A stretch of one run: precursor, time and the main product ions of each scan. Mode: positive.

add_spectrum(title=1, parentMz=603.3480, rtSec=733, mzs=[160.1178,211.1123,255.0987,304.8346,333.0541,337.2002,404.3313,448.2932,493.3133,540.3101,561.3349,563.2975,568.3683,603.3399], intensities=[78,84,61,53,57,59,51,86,116,78,63,59,55,1000])

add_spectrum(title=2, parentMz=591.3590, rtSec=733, mzs=[168.0714,283.2740,291.2312,358.2504,389.0471,481.2945,518.3062,538.3148,562.3598,562.8603,562.8784,569.3211,572.3726,591.3655], intensities=[165,184,261,311,165,159,178,191,547,516,486,165,197,1000])

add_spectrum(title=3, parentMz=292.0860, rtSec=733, mzs=[91.0544,122.1059,160.0919,161.1372,207.0894,207.1041,222.1228,223.0617,223.1353,249.0595,250.9797,259.1432,276.0904,277.0941], intensities=[103,72,79,106,79,162,76,98,93,82,106,188,87,1000])

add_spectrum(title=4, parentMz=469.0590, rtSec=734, mzs=[69.0688,83.0875,95.0927,140.9592,155.1008,163.1407,188.1037,224.1522,231.1726,249.2411,360.9648,385.1778], intensities=[561,829,634,463,1000,487,487,561,610,487,610,610])

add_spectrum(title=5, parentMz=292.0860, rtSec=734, mzs=[91.0552,163.1110,177.0553,210.1279,217.1591,222.1431,234.1261,235.1344,262.1523,263.0797,272.7326,277.0908,277.1024,278.0945], intensities=[185,100,77,75,110,140,105,105,97,97,90,1000,240,132])

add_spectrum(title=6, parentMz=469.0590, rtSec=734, mzs=[89.0668,141.9228,189.0112,189.0609,193.0494,196.8625,253.2097,269.0336,272.1713,313.0789,315.1563,341.0240,397.2541,413.1248], intensities=[467,666,533,733,645,733,578,511,489,622,555,666,533,1000])

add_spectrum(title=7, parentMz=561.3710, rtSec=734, mzs=[59.0554,179.1209,191.1063,261.1234,293.0972,296.8583,297.1786,307.1932,313.1643,326.0953,363.1854,461.1831,520.3638,542.6812], intensities=[702,596,1000,808,574,447,723,638,830,596,489,659,659,872])

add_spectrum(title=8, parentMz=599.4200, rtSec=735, mzs=[103.0791,107.9706,133.1030,223.0004,233.1108,269.2448,279.1846,296.2404,302.2251,336.1679,347.2384,404.3355,560.3542,577.3398], intensities=[446,554,679,428,482,696,1000,482,786,589,589,714,428,446])

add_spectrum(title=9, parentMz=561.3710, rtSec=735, mzs=[117.0899,140.9607,215.1053,237.1321,281.1867,299.1500,318.1641,399.2861,422.1944,431.2165,505.1900,520.3066,525.8307,544.3541], intensities=[1000,423,491,372,372,728,372,355,558,372,626,406,389,525])

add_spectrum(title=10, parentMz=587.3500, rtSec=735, mzs=[191.0655,209.9287,211.1112,295.1688,295.1819,296.1623,296.1789,301.1359,363.3023,438.2856,518.3430,546.4254,547.2853,549.6174], intensities=[184,230,430,1000,707,361,302,184,243,459,243,184,216,177])

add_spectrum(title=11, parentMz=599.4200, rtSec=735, mzs=[115.0821,117.0963,117.1015,133.0859,220.0625,279.1248,463.0368,474.3135,510.3000,518.4548,520.0737,560.1180,565.1814,599.4120], intensities=[353,485,1000,282,341,282,282,329,729,376,458,682,458,413])

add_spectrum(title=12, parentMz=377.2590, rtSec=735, mzs=[95.0899,121.1038,159.1205,163.0574,165.0731,181.0479,182.0800,191.1741,205.1954,219.2024,257.2336,296.2539,322.1156,336.2589], intensities=[982,642,547,831,491,528,491,736,472,509,604,736,1000,509])

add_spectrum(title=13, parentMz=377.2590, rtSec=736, mzs=[81.0349,109.1050,111.1194,131.0834,134.9947,139.1008,149.0428,149.1360,163.0580,173.1351,177.0816,189.1585,233.1361,251.1556], intensities=[525,402,361,351,577,351,412,474,505,1000,598,381,381,340])

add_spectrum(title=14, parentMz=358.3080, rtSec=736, mzs=[116.0537,125.0943,161.0486,189.0698,205.1120,215.1057,217.1761,229.0693,231.0042,285.1135,340.2067,342.1581,342.2376,358.3107], intensities=[207,97,141,92,97,176,106,123,123,97,110,137,282,1000])

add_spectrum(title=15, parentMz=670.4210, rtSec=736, mzs=[87.0503,246.0568,330.1259,384.7920,393.1921,428.3025,462.7419,487.0102,511.0245,594.8627,611.9750,621.3792,624.3724,670.4302], intensities=[49,39,38,34,51,52,39,38,44,54,65,38,83,1000])

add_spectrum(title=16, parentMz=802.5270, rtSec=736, mzs=[93.0715,131.0679,131.1106,141.0184,223.0409,251.1424,312.2956,430.7719,431.1709,452.7985,699.2308,761.0489,761.4973,761.9951], intensities=[750,719,750,812,656,594,594,625,750,906,719,781,1000,1000])

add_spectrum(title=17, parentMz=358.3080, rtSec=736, mzs=[116.0518,151.0536,182.1116,185.0862,189.0873,192.0187,201.0741,203.0930,225.1645,230.1970,238.1608,246.1886,341.0169,358.3062], intensities=[611,228,185,216,179,173,537,358,160,173,191,234,179,1000])

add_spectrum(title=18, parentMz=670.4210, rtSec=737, mzs=[117.0530,117.0952,125.0726,283.2579,312.3081,375.2936,396.2039,406.2224,426.1295,536.9418,613.4192,625.2441,629.4421,630.3237], intensities=[605,489,465,512,465,512,489,605,512,1000,698,674,651,674])

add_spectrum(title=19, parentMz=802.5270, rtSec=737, mzs=[147.0038,219.1469,220.1355,279.1852,329.3002,541.3748,592.8687,596.3196,703.4827,715.4501,755.4499,761.3981,794.3363,802.5167], intensities=[322,269,526,354,258,440,311,279,269,397,376,569,419,1000])

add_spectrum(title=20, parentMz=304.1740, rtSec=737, mzs=[68.1021,85.1122,151.0032,169.0708,207.1024,208.1143,246.2313,260.1514,262.1659,263.1714,274.1671,275.1515,277.1623,304.1755], intensities=[358,284,406,342,301,236,333,219,569,496,1000,228,358,425])

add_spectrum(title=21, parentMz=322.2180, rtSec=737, mzs=[69.0663,157.0638,166.0874,167.1305,183.1250,186.1376,197.1181,219.1094,233.1532,265.0889,278.2053,286.2646,292.1857,304.2580], intensities=[415,453,491,453,1000,509,453,887,793,472,661,453,472,528])

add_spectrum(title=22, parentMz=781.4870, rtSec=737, mzs=[117.0915,277.1969,330.8871,408.9341,478.5433,527.3173,619.7854,623.3388,630.8229,689.0038,715.4491,761.2678,772.9362,781.4851], intensities=[33,33,28,52,41,28,28,28,46,30,32,44,43,1000])

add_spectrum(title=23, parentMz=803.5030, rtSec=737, mzs=[199.1306,374.3146,376.4012,415.2592,425.2169,427.4830,472.3370,497.2729,549.1471,552.3167,691.2184,762.4817,785.5980,803.5097], intensities=[46,50,46,39,46,36,46,67,64,40,46,39,36,1000])

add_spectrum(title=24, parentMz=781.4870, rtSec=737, mzs=[140.0805,152.8404,259.1344,308.9249,327.2105,430.7014,449.9561,511.5596,636.9661,692.4346,720.4775,735.3280,764.0140,765.4496], intensities=[397,342,767,452,411,342,589,657,356,383,465,1000,356,534])

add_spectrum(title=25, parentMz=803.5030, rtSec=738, mzs=[180.8956,230.0869,412.3282,478.8435,505.3135,550.3715,556.9780,611.3873,708.4735,716.3697,720.9457,735.4743,763.9832,803.4921], intensities=[80,84,88,80,141,186,128,93,137,84,115,106,212,1000])

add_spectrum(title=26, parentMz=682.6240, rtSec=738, mzs=[87.0506,281.2052,283.2675,297.2770,297.2885,298.2836,311.2979,319.2265,399.1638,413.1034,563.3620,584.4637,657.3492,664.4768], intensities=[134,245,134,1000,391,323,682,384,134,172,156,167,239,189])

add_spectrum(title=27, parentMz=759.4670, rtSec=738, mzs=[119.0887,175.1309,207.0664,276.1919,350.1076,408.2615,457.2581,510.4200,530.4183,534.1169,535.2423,597.9980,600.4470,687.4584], intensities=[947,631,605,579,789,684,842,974,737,658,816,658,1000,789])

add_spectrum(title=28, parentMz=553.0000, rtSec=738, mzs=[101.0965,172.1285,240.8714,323.0009,326.1340,337.2178,346.1763,409.3262,449.2189,495.1012,500.3821,508.4393,512.2427,513.2825], intensities=[250,250,1000,262,262,287,612,313,275,400,300,538,437,275])

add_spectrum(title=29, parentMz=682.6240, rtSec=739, mzs=[64.9826,268.1388,283.2641,297.2734,297.2856,308.1395,311.2915,312.2879,312.2975,362.8375,399.7660,451.2619,641.3894,682.6301], intensities=[99,104,241,94,184,69,236,61,111,119,61,61,61,1000])

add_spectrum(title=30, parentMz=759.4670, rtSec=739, mzs=[131.0819,184.0754,203.1128,279.3094,378.2579,409.2081,415.2140,429.2818,557.1166,604.1587,678.9491,713.3987,741.6109,759.4773], intensities=[33,32,23,24,37,53,28,31,24,29,23,23,31,1000])

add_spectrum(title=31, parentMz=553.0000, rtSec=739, mzs=[133.1036,135.1108,174.0263,212.1595,235.1633,256.8274,287.2299,295.1770,317.1552,321.1494,412.3835,450.0564,493.3655,515.3932], intensities=[270,1000,247,247,315,371,382,303,438,472,303,326,461,247])

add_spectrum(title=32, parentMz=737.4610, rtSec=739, mzs=[113.0603,175.0370,207.1761,213.0277,259.1312,367.6883,436.8577,470.2277,508.9926,558.4289,607.4222,632.3937,662.1938,691.3278], intensities=[818,436,473,1000,473,764,509,473,473,727,345,945,509,364])

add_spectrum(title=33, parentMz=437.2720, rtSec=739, mzs=[90.9748,112.0531,133.0810,142.9490,200.1186,226.1367,262.8774,339.3035,354.9945,397.2195,397.2501,397.2639,397.3068,397.3185], intensities=[396,281,319,435,422,358,345,281,575,805,307,1000,473,744])

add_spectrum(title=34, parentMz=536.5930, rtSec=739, mzs=[130.0962,137.1361,190.0879,197.0765,222.1470,257.2577,281.0604,305.8576,306.2777,354.1595,417.2513,492.3036,496.2896,497.3813], intensities=[500,931,431,448,414,569,500,500,431,1000,466,776,431,448])

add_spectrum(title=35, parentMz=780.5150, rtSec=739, mzs=[175.1448,217.1098,233.1783,238.0639,252.9047,366.2645,536.2173,619.2380,696.4862,737.5057,740.9612,746.4806,766.1319,780.5220], intensities=[68,89,66,75,61,70,63,61,99,167,61,70,61,1000])

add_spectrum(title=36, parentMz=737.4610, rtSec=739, mzs=[259.1611,357.1486,398.2066,407.3001,441.1991,453.3676,512.1887,597.7367,605.8295,654.9539,670.5005,674.1875,697.3403,737.4534], intensities=[38,46,48,61,43,38,69,40,79,36,39,38,55,1000])

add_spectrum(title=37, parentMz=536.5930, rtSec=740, mzs=[139.0738,174.0364,257.1818,281.1833,281.2971,337.2077,342.9741,361.1073,375.2403,413.7945,414.7959,420.2965,428.7521,495.3398], intensities=[886,864,636,545,659,1000,864,545,545,545,818,614,636,636])

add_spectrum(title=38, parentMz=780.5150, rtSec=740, mzs=[173.1152,221.1220,269.1986,275.1746,423.2595,487.2216,580.3511,589.0745,613.3571,648.0438,714.4036,723.2524,743.4874,747.9976], intensities=[1000,489,426,447,426,468,639,596,915,468,532,468,447,617])

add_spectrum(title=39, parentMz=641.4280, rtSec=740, mzs=[89.0648,223.1660,242.1563,264.1780,284.2604,294.0882,320.1778,417.2144,488.1976,529.3169,593.0687,598.2441,612.4052,612.9033], intensities=[289,277,313,301,277,506,337,470,313,410,1000,277,903,687])

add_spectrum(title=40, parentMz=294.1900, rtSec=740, mzs=[79.0565,81.0663,81.0717,91.0591,149.0197,209.1266,210.1316,221.0860,233.1414,236.1472,237.1319,279.2033,280.2137,294.1868], intensities=[372,419,590,379,473,514,1000,419,541,554,446,480,446,379])

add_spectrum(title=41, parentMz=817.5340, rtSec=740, mzs=[205.1288,306.2146,341.2404,346.0959,399.7602,569.2526,612.3499,699.6174,703.8989,732.6852,736.9738,749.4807,781.9495,817.5376], intensities=[30,39,29,34,37,33,42,45,88,42,40,34,42,1000])

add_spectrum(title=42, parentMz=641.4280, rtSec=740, mzs=[89.9744,177.0943,304.1638,417.2110,424.1801,470.2561,471.0260,503.2714,554.2885,564.3392,612.4037,612.4203,612.9210,619.3431], intensities=[289,340,289,455,340,299,629,320,258,381,374,626,1000,361])

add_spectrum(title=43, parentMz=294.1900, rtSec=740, mzs=[100.0401,144.0914,183.0494,193.1345,209.1240,209.1356,223.1385,224.1021,250.0825,251.0920,251.1702,278.0771,278.2805,279.1934], intensities=[519,768,768,691,630,1000,980,998,730,538,551,902,633,883])

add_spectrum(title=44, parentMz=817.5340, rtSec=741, mzs=[107.9669,117.0942,175.1303,301.0867,418.1558,421.0728,604.8764,649.4095,689.6246,694.1030,712.7456,730.4254,782.5367,817.5288], intensities=[59,65,53,53,80,53,92,83,53,65,59,53,56,1000])

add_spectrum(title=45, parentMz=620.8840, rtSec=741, mzs=[117.0918,175.1410,203.0925,226.2165,295.2410,300.8677,324.1763,350.2588,367.1777,504.3326,538.9633,559.4349,580.3205,584.4181], intensities=[1000,787,412,483,519,412,465,429,501,626,519,429,626,519])

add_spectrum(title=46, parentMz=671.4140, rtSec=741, mzs=[131.0675,315.1981,342.7077,357.7182,366.1755,366.8936,533.3488,569.3065,589.3425,602.7873,612.9120,627.3470,635.4254,650.4014], intensities=[574,556,426,630,481,426,1000,519,444,704,667,481,444,426])

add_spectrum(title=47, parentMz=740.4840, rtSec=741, mzs=[186.1204,215.1613,297.1917,297.7589,323.1922,387.1405,459.3940,510.4022,598.1625,599.4001,599.5059,612.4183,616.4998,707.9866], intensities=[880,963,241,269,269,574,259,287,426,1000,241,361,259,278])

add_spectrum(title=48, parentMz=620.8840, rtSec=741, mzs=[101.1026,117.0892,175.1330,185.1245,268.9674,319.3810,342.1686,374.2995,396.2039,420.8271,456.0786,504.0901,533.6064,598.6877], intensities=[714,411,678,625,464,446,446,554,589,554,1000,428,446,446])

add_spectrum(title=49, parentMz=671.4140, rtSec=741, mzs=[99.0754,135.0865,259.1587,266.1811,273.7792,349.1271,353.2452,359.2110,397.2239,508.9967,525.1519,601.1968,620.7780,627.3884], intensities=[471,784,412,706,510,471,647,588,1000,823,490,431,490,647])

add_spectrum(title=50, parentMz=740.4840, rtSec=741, mzs=[131.0733,193.1179,193.1296,392.9638,476.9168,497.1484,522.3603,631.2314,657.0955,684.3863,707.4641,707.5011,707.9548,740.4948], intensities=[91,181,36,37,47,36,47,44,37,63,104,87,40,1000])

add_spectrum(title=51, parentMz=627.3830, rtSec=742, mzs=[124.0947,131.0827,196.1366,227.1228,242.9406,279.1039,281.1932,337.3126,507.3704,564.2564,584.3444,588.3647,595.4715,627.3868], intensities=[85,67,121,56,103,67,64,67,56,56,113,121,56,1000])

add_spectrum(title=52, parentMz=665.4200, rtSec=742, mzs=[260.1159,265.1399,301.0725,311.3071,317.2104,365.1232,376.1902,460.3551,511.3496,575.5049,576.4807,629.4014,646.0865,656.3984], intensities=[328,375,375,656,344,391,328,391,359,1000,656,344,422,328])

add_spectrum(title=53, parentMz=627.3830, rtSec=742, mzs=[133.0856,155.0687,177.1134,283.9242,311.3018,323.6605,344.2188,389.3620,415.2559,482.2868,493.1183,500.3263,610.3944,616.0562], intensities=[638,489,575,638,511,489,511,511,1000,596,511,596,915,532])

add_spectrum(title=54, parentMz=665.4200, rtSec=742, mzs=[173.1301,226.8720,295.1767,384.2107,398.3108,467.2950,549.4601,564.2766,576.5036,580.4192,598.1597,624.0461,647.5250,662.9312], intensities=[185,226,206,192,294,301,240,199,1000,206,301,192,274,192])

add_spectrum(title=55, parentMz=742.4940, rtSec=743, mzs=[115.0920,124.9913,320.1632,323.1970,397.3895,415.2831,461.2703,550.4031,573.4123,663.4715,665.4243,699.4566,707.3604,713.4276], intensities=[535,721,674,489,465,1000,535,605,535,582,605,838,558,605])

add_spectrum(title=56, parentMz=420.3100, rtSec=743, mzs=[90.9767,95.0896,189.1615,213.0467,219.0078,230.1202,262.2227,319.1625,320.1953,375.2644,379.2061,379.2952,380.3027,384.3731], intensities=[895,263,303,263,289,329,263,540,579,408,658,1000,947,500])

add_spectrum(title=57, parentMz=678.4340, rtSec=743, mzs=[210.1252,253.1565,310.3090,348.2371,358.2386,399.2020,401.1434,429.1991,479.1142,494.9246,538.5110,623.8423,637.3706,678.4436], intensities=[73,73,73,124,81,76,73,78,103,108,76,92,95,1000])

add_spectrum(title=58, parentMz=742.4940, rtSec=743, mzs=[105.0681,317.1758,362.1436,369.0652,369.3013,472.2413,518.2983,526.1165,602.4832,613.7608,702.4514,715.4424,725.5383,737.0354], intensities=[488,634,561,561,512,512,878,1000,707,805,927,659,585,634])

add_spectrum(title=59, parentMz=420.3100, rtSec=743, mzs=[95.0906,133.0850,155.0876,159.0700,163.1243,171.1480,336.2179,339.1605,349.2333,364.1592,379.2687,379.2999,379.3190,381.2404], intensities=[258,258,300,233,275,558,258,225,325,225,292,1000,764,375])

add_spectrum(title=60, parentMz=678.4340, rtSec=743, mzs=[59.0600,89.0632,105.0735,209.1386,265.1880,338.7993,350.1377,429.2467,451.2307,581.3307,591.9559,633.5332,636.3707,661.4794], intensities=[490,653,510,714,490,592,571,510,714,510,979,429,1000,490])

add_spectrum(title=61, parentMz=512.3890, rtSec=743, mzs=[89.0587,133.0902,134.0949,256.2627,259.0642,266.1997,274.2928,313.2222,327.2211,471.2387,471.3478,472.2310,472.2573,473.4136], intensities=[158,410,268,177,114,205,130,299,173,150,1000,95,162,95])

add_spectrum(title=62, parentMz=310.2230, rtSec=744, mzs=[68.9969,106.0659,107.0481,153.0055,158.1034,159.1234,185.1166,208.1781,215.2314,238.1532,265.1721,267.0277,270.2812,274.1441], intensities=[470,627,1000,470,725,980,490,862,784,901,549,588,980,588])

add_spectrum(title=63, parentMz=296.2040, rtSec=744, mzs=[95.0455,96.0547,109.1058,110.0696,124.1248,127.9983,134.0768,135.1182,183.1043,183.1170,199.0305,266.1651,280.1791,281.1277], intensities=[781,1000,438,356,753,342,520,753,438,329,329,370,383,616])

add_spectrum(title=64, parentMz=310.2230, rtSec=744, mzs=[79.0541,91.0535,116.0532,131.0819,148.9851,175.1137,178.1215,184.1225,193.0937,224.1023,224.1439,237.1058,249.1771,281.0492], intensities=[423,481,808,500,404,423,442,827,712,442,750,442,1000,423])

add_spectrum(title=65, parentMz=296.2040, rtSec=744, mzs=[57.0752,102.0920,123.1199,168.0799,193.1580,196.1140,197.1344,200.1414,240.0862,254.2888,256.2622,256.2757,281.0436,282.1539], intensities=[299,376,290,239,393,274,350,316,436,333,666,1000,564,282])

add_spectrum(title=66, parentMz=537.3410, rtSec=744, mzs=[95.0933,117.1005,221.1254,224.1682,225.1678,342.1584,360.3260,407.1656,413.3144,454.9802,496.3161,497.2454,519.3958,537.3425], intensities=[346,308,436,359,308,513,462,487,475,321,808,321,333,1000])

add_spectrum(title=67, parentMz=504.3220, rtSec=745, mzs=[82.9488,97.1079,194.0883,222.1839,283.1756,301.2141,305.1529,393.2743,421.1989,445.4150,464.2726,464.2891,472.3521,477.2261], intensities=[200,243,293,1000,257,378,321,557,593,200,215,265,448,336])

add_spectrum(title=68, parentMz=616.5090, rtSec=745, mzs=[80.0203,121.1067,250.1664,308.1989,369.2703,417.3447,419.3049,427.2816,431.2681,494.1721,570.2486,573.4728,576.3943,616.5113], intensities=[140,259,155,176,202,197,274,290,145,150,248,341,145,1000])

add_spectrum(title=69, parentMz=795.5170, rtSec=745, mzs=[117.0959,162.0996,235.1479,293.1347,307.1211,309.1987,342.2771,413.4647,419.2346,592.3376,748.4373,759.4997,774.4750,795.5187], intensities=[117,86,72,75,64,103,81,139,92,92,117,75,70,1000])

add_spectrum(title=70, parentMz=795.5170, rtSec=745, mzs=[115.0741,281.1912,353.1586,392.6509,449.2530,511.5724,576.3891,605.4504,611.3820,658.3372,683.5884,728.3905,752.4111,752.4880], intensities=[535,465,414,414,569,483,448,414,448,1000,431,448,431,483])

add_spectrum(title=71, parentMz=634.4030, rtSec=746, mzs=[202.0829,203.9350,219.1189,247.0676,265.1033,301.1369,329.1798,347.1431,352.3185,379.2002,439.2320,508.2805,508.2905,605.9161], intensities=[418,517,597,398,498,398,577,438,438,537,438,418,1000,438])

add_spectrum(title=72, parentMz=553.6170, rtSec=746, mzs=[115.1084,218.0901,225.0273,257.1291,272.0525,280.1075,309.0917,326.1732,485.4192,498.2942,510.8138,513.2847,513.3200,514.3481], intensities=[414,517,500,1000,414,741,759,535,483,500,431,776,908,431])

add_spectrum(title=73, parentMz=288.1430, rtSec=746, mzs=[123.0514,172.1240,177.0574,178.0640,187.0165,191.0875,244.1044,259.1371,260.1448,260.1573,261.1477,272.1490,273.1503,273.1629], intensities=[58,62,62,60,58,118,109,1000,105,113,64,109,222,292])

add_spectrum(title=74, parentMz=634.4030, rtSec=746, mzs=[80.9496,102.0673,211.1158,281.2159,306.2022,341.1823,347.1878,415.2438,477.3237,544.9714,593.3378,594.4074,598.5063,607.3564], intensities=[718,804,609,500,804,544,500,631,544,544,1000,500,522,978])

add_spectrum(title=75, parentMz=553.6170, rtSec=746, mzs=[105.0719,139.9136,171.1059,186.0865,232.0999,282.2793,353.2857,380.2734,385.1918,393.0775,495.3438,507.2586,508.2751,518.3688], intensities=[388,959,571,469,449,429,837,408,551,612,388,1000,408,388])

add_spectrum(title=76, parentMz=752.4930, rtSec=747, mzs=[170.1329,287.2678,352.3085,476.4388,496.3157,521.0322,548.3286,582.4938,593.3697,626.9602,631.3867,638.4365,724.3860,752.4852], intensities=[106,213,123,94,86,127,82,168,201,82,98,168,176,1000])

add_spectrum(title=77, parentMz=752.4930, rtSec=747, mzs=[115.0832,195.1363,249.1327,265.1243,272.1561,275.0088,275.2437,305.2214,332.1125,489.5413,591.3781,600.6476,645.6826,752.5015], intensities=[66,60,40,44,56,40,52,48,42,46,46,40,66,1000])

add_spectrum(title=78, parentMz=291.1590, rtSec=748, mzs=[105.0733,163.0802,207.1035,208.1109,217.1588,235.1277,245.0995,249.1521,251.0385,261.1454,263.0732,274.2177,276.0858,277.0897], intensities=[477,545,932,841,455,455,522,568,477,500,636,682,1000,682])

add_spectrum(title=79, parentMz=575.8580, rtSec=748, mzs=[89.0545,181.1201,277.2210,297.2401,299.1844,317.0439,357.3260,377.3047,405.2293,406.2576,440.7607,491.2784,504.1350,535.3459], intensities=[579,579,737,737,763,658,632,737,816,790,737,810,579,1000])

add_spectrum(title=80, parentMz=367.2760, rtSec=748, mzs=[70.0739,95.0935,109.1003,164.9409,231.0666,307.1512,321.1758,326.3426,327.2733,327.3407,327.3540], intensities=[71,100,45,58,48,43,44,1000,42,104,129])

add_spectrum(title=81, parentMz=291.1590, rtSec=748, mzs=[87.0442,91.0530,121.1023,123.0432,159.0904,204.0816,221.1229,232.1132,232.1747,234.1304,247.1356,249.1384,262.0720,277.1136], intensities=[564,462,564,487,513,616,590,564,1000,564,821,616,667,487])

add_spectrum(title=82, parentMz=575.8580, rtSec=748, mzs=[89.0590,166.1181,192.1104,277.1239,298.0975,301.1648,325.2129,381.0155,450.2686,461.3302,475.3204,539.3802,542.5042,559.6260], intensities=[500,571,524,453,1000,571,571,1000,595,881,476,571,524,667])

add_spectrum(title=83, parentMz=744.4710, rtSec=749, mzs=[97.0599,425.7605,438.3073,478.2961,516.1237,544.2349,546.3701,556.4896,569.5333,622.1454,686.5278,687.4142,726.4514,744.4611], intensities=[78,104,94,88,163,75,126,129,185,85,107,104,85,1000])

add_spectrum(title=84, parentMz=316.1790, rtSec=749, mzs=[59.0143,107.0834,139.9944,170.0966,176.1141,205.1058,233.1173,236.1421,259.1449,260.1320,270.0763,274.1544,274.1723,312.8975], intensities=[872,426,532,468,511,426,447,511,1000,426,596,426,744,511])

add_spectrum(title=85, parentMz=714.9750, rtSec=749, mzs=[133.0916,174.1221,327.2555,427.2972,504.3175,509.3961,523.3964,540.4914,541.2472,557.5429,633.3583,680.5026,685.9724,714.9725], intensities=[250,464,262,298,286,298,286,286,321,333,274,631,452,1000])

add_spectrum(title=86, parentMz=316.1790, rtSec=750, mzs=[77.0463,124.1190,139.1118,163.1137,164.8875,193.1770,215.1355,261.1184,274.1621,286.1737,287.1817,288.1719,298.2181,301.1506], intensities=[780,512,512,561,585,683,804,1000,976,585,658,512,683,585])

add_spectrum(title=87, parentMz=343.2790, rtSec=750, mzs=[121.0613,145.0252,157.1021,161.0943,169.1016,170.9997,183.1401,203.1794,232.1114,233.1367,245.1687,258.2242,270.2206,273.1993], intensities=[645,677,774,774,806,742,1000,645,839,839,645,742,806,806])

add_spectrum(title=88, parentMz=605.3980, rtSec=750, mzs=[157.1217,197.0754,231.1639,235.1268,277.1960,302.9760,323.0698,324.3383,351.3755,397.2174,438.2562,549.3718,570.3919,587.0429], intensities=[500,500,659,545,704,523,523,1000,500,545,568,500,568,954])

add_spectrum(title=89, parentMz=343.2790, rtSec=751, mzs=[65.0418,96.9284,100.0807,106.9721,116.0510,159.1228,179.1839,181.0918,203.1665,216.1783,244.2035,259.0588,302.0900,325.1981], intensities=[537,426,519,426,407,630,704,444,871,481,407,389,1000,444])

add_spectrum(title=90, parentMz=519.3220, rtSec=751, mzs=[129.0670,209.1265,211.1117,212.1165,214.9088,265.1163,281.1576,285.1882,304.9377,397.7169,456.4101,478.4922,479.2491,504.3147], intensities=[60,57,1000,146,53,60,62,57,65,62,65,55,98,62])

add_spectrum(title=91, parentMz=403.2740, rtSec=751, mzs=[69.0775,159.1153,189.0774,191.1881,217.1907,245.1331,245.1431,273.1752,275.1757,343.1569,362.3460,363.1742,363.2811,403.2784], intensities=[595,633,544,291,304,304,435,658,393,595,367,317,1000,304])

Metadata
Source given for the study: cover crops
Study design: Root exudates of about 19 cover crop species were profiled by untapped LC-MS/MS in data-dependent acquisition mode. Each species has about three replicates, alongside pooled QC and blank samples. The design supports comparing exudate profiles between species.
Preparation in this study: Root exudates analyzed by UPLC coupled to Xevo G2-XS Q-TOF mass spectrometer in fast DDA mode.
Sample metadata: material: root exudate
Study: CoverCrop RootExudates LCMS/MS DDA
Accession: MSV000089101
